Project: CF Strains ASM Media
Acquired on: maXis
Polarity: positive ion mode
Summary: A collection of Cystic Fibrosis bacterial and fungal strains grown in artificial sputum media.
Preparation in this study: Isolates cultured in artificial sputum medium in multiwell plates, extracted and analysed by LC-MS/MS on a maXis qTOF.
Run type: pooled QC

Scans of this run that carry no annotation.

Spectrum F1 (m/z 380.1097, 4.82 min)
mz,Intensity
312.1209,1.000
313.1174,0.228
334.1008,0.208
240.1032,0.206
284.0953,0.202
266.0810,0.187
131.0063,0.138
222.9399,0.132
232.9059,0.130
238.0917,0.128

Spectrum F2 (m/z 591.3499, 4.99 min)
mz,Intensity
278.1900,1.000
233.1326,0.157
279.1937,0.150
91.0560,0.080
105.0684,0.058
234.1361,0.042
280.1961,0.037
204.0965,0.023
191.0856,0.022
82.9339,0.020

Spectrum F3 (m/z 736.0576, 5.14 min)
mz,Intensity
644.0084,1.000
734.4095,0.228
284.0943,0.219
645.0232,0.214
643.9199,0.187
450.9971,0.173
355.1649,0.168
215.0300,0.160
652.0109,0.154
115.0367,0.149

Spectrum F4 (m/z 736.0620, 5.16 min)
mz,Intensity
644.0119,1.000
645.0115,0.197
59.9241,0.153
490.0067,0.148
478.6935,0.146
466.8766,0.129
646.1161,0.129
377.0016,0.127
474.0469,0.110
644.1319,0.110

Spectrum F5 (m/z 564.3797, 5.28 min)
mz,Intensity
564.3850,1.000
95.0851,0.635
213.0145,0.370
435.7239,0.331
441.1182,0.326
289.8286,0.304
81.9790,0.298
395.0280,0.298
482.1961,0.293
174.2204,0.287

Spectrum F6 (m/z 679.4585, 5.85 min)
mz,Intensity
679.4581,1.000
382.7899,0.132
659.4988,0.126
514.6919,0.124
142.1075,0.120
658.2231,0.118
658.9884,0.116
138.0562,0.104
575.1172,0.104
119.1012,0.100

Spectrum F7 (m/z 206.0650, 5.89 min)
mz,Intensity
184.1137,1.000
83.0588,0.955
184.1393,0.866
131.0035,0.716
189.0131,0.687
169.0926,0.672
167.0207,0.642
123.1021,0.567
182.0950,0.567

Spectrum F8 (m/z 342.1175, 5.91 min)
mz,Intensity
268.0961,1.000
269.1010,0.208
329.0371,0.109
342.1187,0.105
212.1068,0.101
340.1358,0.090
143.0925,0.081
316.0829,0.077
328.0942,0.077
276.0923,0.064

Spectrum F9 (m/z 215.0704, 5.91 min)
mz,Intensity
212.1079,1.000
184.1131,0.862
182.0949,0.176
185.1181,0.176
201.8698,0.164
155.0482,0.162
196.1130,0.160
46.0310,0.155
132.9793,0.150
119.0057,0.148

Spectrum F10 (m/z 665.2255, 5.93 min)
mz,Intensity
352.0936,1.000
353.0974,0.211
336.1203,0.159
354.0956,0.102
338.1447,0.035
336.1737,0.033
225.8818,0.032
478.4410,0.032
54.0175,0.031
206.1913,0.030

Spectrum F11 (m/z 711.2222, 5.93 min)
mz,Intensity
398.0904,1.000
416.1024,0.874
336.1188,0.264
417.1051,0.185
399.0934,0.174
337.1239,0.148
418.1064,0.049
439.1104,0.043
440.1128,0.041
711.2186,0.041

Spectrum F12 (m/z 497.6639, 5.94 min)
mz,Intensity
341.1009,1.000
268.0966,0.494
336.1180,0.330
269.1028,0.274
343.1049,0.269
386.0669,0.260
327.1486,0.204
269.0245,0.176
370.0686,0.169
291.0314,0.159

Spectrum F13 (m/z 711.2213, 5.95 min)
mz,Intensity
398.0909,1.000
416.1016,0.641
336.1206,0.289
399.0937,0.265
417.1047,0.171
711.2162,0.113
337.1233,0.058
400.0969,0.055
346.0906,0.052
268.0970,0.051

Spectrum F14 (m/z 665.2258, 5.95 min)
mz,Intensity
352.0942,1.000
336.1184,0.330
353.0953,0.320
354.0967,0.241
418.1132,0.136
337.1155,0.118
352.1443,0.114
479.9032,0.114
390.1130,0.112
446.0210,0.111

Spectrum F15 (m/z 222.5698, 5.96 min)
mz,Intensity
212.1072,1.000
131.0013,0.660
184.1097,0.613
82.9828,0.250
135.0433,0.250
184.1286,0.250
216.2765,0.250
119.0491,0.238
171.0810,0.234
182.0923,0.227

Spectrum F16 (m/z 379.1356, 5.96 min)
mz,Intensity
336.1194,1.000
342.1180,0.465
337.1219,0.230
328.1020,0.192
333.1103,0.167
308.0915,0.099
319.1036,0.093
314.0886,0.092
268.0948,0.085
334.1140,0.080

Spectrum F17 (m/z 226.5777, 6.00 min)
mz,Intensity
179.0615,1.000
133.0070,0.344
184.1103,0.292
212.1073,0.261
148.9754,0.254
113.9602,0.220
180.0585,0.220
133.0368,0.217
211.1246,0.213
116.0065,0.192

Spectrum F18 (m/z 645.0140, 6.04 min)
mz,Intensity
336.1204,1.000
268.0964,0.220
314.1360,0.136
269.0994,0.100
308.0905,0.046
337.1215,0.045
342.1097,0.032
132.0079,0.032
333.1122,0.032
338.1231,0.031

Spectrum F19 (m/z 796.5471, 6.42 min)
mz,Intensity
796.5486,1.000
234.9886,0.268
792.5856,0.251
204.0875,0.234
292.2266,0.230
184.0694,0.225
357.1571,0.221
787.5681,0.221
759.0783,0.217
465.2332,0.213

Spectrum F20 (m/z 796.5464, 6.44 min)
mz,Intensity
796.5507,1.000
792.5352,0.245
184.0694,0.233
758.4978,0.224
761.2650,0.224
700.9708,0.216
794.5679,0.212
306.2763,0.204
709.1097,0.200
787.7130,0.196

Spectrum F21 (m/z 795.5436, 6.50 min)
mz,Intensity
795.5413,1.000
234.1817,0.184
674.9595,0.175
701.6445,0.170
115.0748,0.167
175.1481,0.160
153.0351,0.146
310.7594,0.146
261.9221,0.139
284.1849,0.139

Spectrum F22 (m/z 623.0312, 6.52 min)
mz,Intensity
540.0057,1.000
623.0305,0.817
558.0146,0.354
477.9864,0.264
455.9863,0.218
125.9900,0.213
415.9727,0.188
393.9696,0.165
413.9772,0.136
269.9351,0.136

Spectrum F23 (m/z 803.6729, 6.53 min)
mz,Intensity
184.0713,1.000
185.0740,0.200
256.9688,0.190
371.2535,0.171
264.2661,0.145
414.1719,0.140
299.1758,0.128
160.9121,0.121
209.9218,0.121
769.5913,0.119

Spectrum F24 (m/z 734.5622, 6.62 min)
mz,Intensity
184.0722,1.000
644.0121,0.439
406.7975,0.159
591.5273,0.127
351.1044,0.112
183.9533,0.110
270.2061,0.110
580.0762,0.106
299.1619,0.102
316.1651,0.102

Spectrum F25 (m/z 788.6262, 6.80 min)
mz,Intensity
184.0742,1.000
384.2186,0.161
534.9100,0.135
175.1374,0.129
751.6421,0.125
279.1206,0.119
223.2040,0.117
612.7445,0.100
786.5854,0.097
342.2107,0.093

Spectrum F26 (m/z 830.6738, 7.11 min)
mz,Intensity
184.0727,1.000
151.0032,0.204
185.0739,0.204
99.9312,0.164
283.0231,0.135
793.2063,0.135
264.1981,0.133
365.1466,0.131
777.0869,0.131
771.4781,0.127

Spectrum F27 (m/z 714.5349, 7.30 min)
mz,Intensity
577.5148,1.000
575.5001,0.369
578.5175,0.208
121.1009,0.176
573.4802,0.169
218.1220,0.151
123.1162,0.143
184.0726,0.131
247.2414,0.129
157.1191,0.127

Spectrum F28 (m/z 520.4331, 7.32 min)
mz,Intensity
242.2847,1.000
243.2855,0.195
149.0431,0.147
399.1873,0.138
241.8233,0.130
411.0299,0.126
124.9994,0.122
427.3331,0.120
333.9539,0.105
180.1339,0.103

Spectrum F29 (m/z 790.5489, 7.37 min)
mz,Intensity
184.0732,1.000
605.5385,0.287
788.6050,0.134
166.0587,0.132
512.5067,0.119
263.2362,0.117
732.4681,0.115
184.1043,0.113
185.0766,0.107
673.9681,0.105

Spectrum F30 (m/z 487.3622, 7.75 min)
mz,Intensity
487.3613,1.000
115.0322,0.147
207.9766,0.130
80.9492,0.126
371.1556,0.126
417.4148,0.126
485.3931,0.119
368.1577,0.115
146.0589,0.113
295.0573,0.099

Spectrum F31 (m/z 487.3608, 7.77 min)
mz,Intensity
487.3614,1.000
184.0694,0.155
442.9453,0.123
183.0487,0.098
324.0000,0.089
345.2294,0.089
305.9286,0.088
334.8342,0.088
422.4578,0.086
367.8450,0.082

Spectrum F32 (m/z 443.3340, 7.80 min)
mz,Intensity
443.3362,1.000
157.0148,0.124
85.1040,0.110
268.9985,0.109
213.1076,0.107
421.7346,0.104
125.0284,0.095
123.1220,0.093
303.2882,0.090
176.0674,0.089

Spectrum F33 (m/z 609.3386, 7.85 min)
mz,Intensity
609.3371,1.000
184.0730,0.214
97.0726,0.117
389.7086,0.106
590.4490,0.103
96.0899,0.099
574.0164,0.092
211.0926,0.091
163.9725,0.089
124.9995,0.082

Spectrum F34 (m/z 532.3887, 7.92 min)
mz,Intensity
532.3887,1.000
164.9322,0.577
384.0119,0.496
529.3566,0.431
222.0886,0.423
474.2931,0.414
177.1255,0.406
385.2906,0.398
441.3142,0.390
530.3243,0.341

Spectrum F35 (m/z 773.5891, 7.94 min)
mz,Intensity
184.0724,1.000
185.0798,0.117
477.3286,0.108
205.0995,0.098
725.5496,0.097
123.1219,0.094
261.0732,0.093
264.2670,0.090
323.1879,0.089
592.5657,0.087

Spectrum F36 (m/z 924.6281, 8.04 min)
mz,Intensity
922.0131,1.000
923.0103,0.353
591.5261,0.105
337.2779,0.099
83.0860,0.074
301.1386,0.074
655.6551,0.070
645.0294,0.061
737.4904,0.058
921.8478,0.058

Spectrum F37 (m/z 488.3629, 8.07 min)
mz,Intensity
488.3593,1.000
385.2245,0.864
183.9910,0.818
164.9207,0.727
267.2668,0.704
178.1334,0.671
371.1537,0.671
388.6852,0.648
257.2014,0.637
95.0852,0.614

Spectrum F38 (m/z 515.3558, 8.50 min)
mz,Intensity
515.3513,1.000
256.2617,0.258
329.2411,0.151
239.1232,0.144
283.2598,0.119
143.0854,0.112
513.5230,0.107
512.5113,0.098
313.2803,0.094
224.1400,0.084

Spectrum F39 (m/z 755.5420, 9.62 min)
mz,Intensity
184.0727,1.000
186.1224,0.201
117.0924,0.162
215.1465,0.145
233.1758,0.126
617.5370,0.102
175.1315,0.098
146.9832,0.081
99.0804,0.069
753.5803,0.062

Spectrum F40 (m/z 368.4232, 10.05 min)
mz,Intensity
368.4249,1.000
102.0908,0.144
264.2691,0.142
237.1293,0.137
84.0509,0.129
243.0150,0.127
184.0746,0.122
155.0011,0.120
163.1487,0.116
350.3299,0.116

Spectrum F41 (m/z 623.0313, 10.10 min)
mz,Intensity
623.0301,1.000
540.0071,0.550
477.9867,0.226
475.9912,0.202
558.0189,0.190
264.2687,0.152
455.9844,0.136
393.9650,0.135
282.2786,0.106
415.9721,0.103

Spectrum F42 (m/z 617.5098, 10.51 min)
mz,Intensity
540.0005,1.000
615.5702,0.471
415.9697,0.356
264.2697,0.344
353.9562,0.290
558.0081,0.269
615.5051,0.263
89.0643,0.239
289.9409,0.230
87.0460,0.211

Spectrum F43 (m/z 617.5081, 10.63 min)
mz,Intensity
615.5727,1.000
540.0084,0.898
617.5015,0.797
264.2699,0.602
331.9415,0.492
247.8768,0.477
254.2453,0.477
282.2782,0.477
133.1217,0.469
615.4497,0.469

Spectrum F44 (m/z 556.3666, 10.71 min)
mz,Intensity
327.1957,1.000
554.4501,0.855
554.4852,0.701
145.1809,0.670
237.1723,0.649
107.0875,0.629
280.1678,0.629
305.1327,0.619
515.3353,0.598
513.3420,0.577

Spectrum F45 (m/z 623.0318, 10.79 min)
mz,Intensity
540.0065,1.000
623.0320,0.877
477.9881,0.386
558.0122,0.380
393.9693,0.294
475.9878,0.291
264.2704,0.278
455.9833,0.269
125.9949,0.238
331.9577,0.198

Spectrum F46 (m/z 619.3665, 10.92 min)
mz,Intensity
619.3668,1.000
616.5632,0.345
617.5660,0.275
602.5820,0.263
264.2689,0.260
617.5057,0.234
351.9655,0.203
395.2791,0.196
410.4624,0.187
265.2721,0.184

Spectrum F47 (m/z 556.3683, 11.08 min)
mz,Intensity
118.0707,1.000
538.5568,0.908
291.2516,0.842
553.9252,0.829
552.6393,0.777
131.0857,0.763
442.2000,0.684
483.4146,0.684
515.3318,0.684
301.0073,0.605

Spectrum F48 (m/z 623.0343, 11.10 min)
mz,Intensity
540.0088,1.000
264.2682,0.478
623.0316,0.431
558.0195,0.348
282.2806,0.333
455.9891,0.300
620.3660,0.255
477.9912,0.197
394.9732,0.193
168.0010,0.176

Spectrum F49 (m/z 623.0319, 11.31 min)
mz,Intensity
623.0320,1.000
540.0016,0.642
621.3739,0.398
620.3640,0.353
558.0153,0.294
351.9508,0.270
619.6240,0.268
620.4011,0.252
619.3730,0.247
477.9952,0.228

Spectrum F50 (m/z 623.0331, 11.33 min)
mz,Intensity
623.0378,1.000
540.0086,0.979
620.3689,0.437
477.9916,0.409
413.9765,0.300
541.0197,0.288
619.6011,0.288
331.9648,0.282
264.2720,0.272
558.0136,0.241

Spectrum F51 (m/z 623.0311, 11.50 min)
mz,Intensity
623.0324,1.000
540.0059,0.872
353.9569,0.541
264.2679,0.441
558.0097,0.418
87.0478,0.414
477.9893,0.386
413.9687,0.368
274.9355,0.364
567.0230,0.305

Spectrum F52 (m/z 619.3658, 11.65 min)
mz,Intensity
540.0040,1.000
619.3660,0.805
558.0181,0.411
283.2576,0.344
477.9966,0.275
573.3569,0.235
540.0932,0.225
125.0596,0.222
216.9204,0.199
219.1806,0.199

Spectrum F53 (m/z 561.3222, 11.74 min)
mz,Intensity
561.3212,1.000
559.3838,0.733
559.5217,0.724
515.3148,0.291
338.2216,0.206
458.2661,0.197
172.0314,0.179
243.1206,0.176
501.5275,0.176
513.3444,0.173

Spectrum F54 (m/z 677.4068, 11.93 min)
mz,Intensity
677.4071,1.000
618.7310,0.116
135.1124,0.112
632.3234,0.110
264.2717,0.101
666.1756,0.095
342.9309,0.089
631.4040,0.089
367.2834,0.084
440.3536,0.084

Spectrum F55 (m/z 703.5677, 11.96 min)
mz,Intensity
184.0742,1.000
125.0013,0.311
185.0720,0.171
137.0719,0.130
255.2056,0.126
563.4999,0.121
281.0426,0.117
80.0269,0.113
703.5702,0.113
76.0186,0.111

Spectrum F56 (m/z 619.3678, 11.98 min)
mz,Intensity
619.3656,1.000
540.0040,0.644
477.9949,0.385
558.0203,0.217
413.9795,0.209
415.9731,0.174
573.3687,0.161
168.0038,0.155
155.0732,0.149
433.9963,0.147

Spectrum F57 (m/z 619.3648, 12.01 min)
mz,Intensity
619.3678,1.000
540.0051,0.645
415.9619,0.485
351.9580,0.317
393.9681,0.294
477.9855,0.282
558.0282,0.282
127.9931,0.260
572.5746,0.240
332.9416,0.225

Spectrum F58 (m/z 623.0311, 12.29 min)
mz,Intensity
623.0333,1.000
540.0088,0.697
574.3605,0.585
99.9950,0.339
477.9815,0.339
434.1788,0.333
353.9677,0.323
619.3614,0.318
620.4138,0.318
289.9434,0.313

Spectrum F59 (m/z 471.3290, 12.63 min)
mz,Intensity
471.3293,1.000
140.9016,0.151
137.0375,0.139
443.2882,0.127
212.2466,0.117
249.0569,0.115
469.3948,0.115
397.2877,0.108
458.8749,0.108
275.0178,0.105

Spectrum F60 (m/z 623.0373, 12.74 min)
mz,Intensity
623.0453,1.000
558.0242,0.818
540.0078,0.812
620.3777,0.624
477.9891,0.604
393.9687,0.487
308.9275,0.474
340.3560,0.442
247.9970,0.435
563.1892,0.429
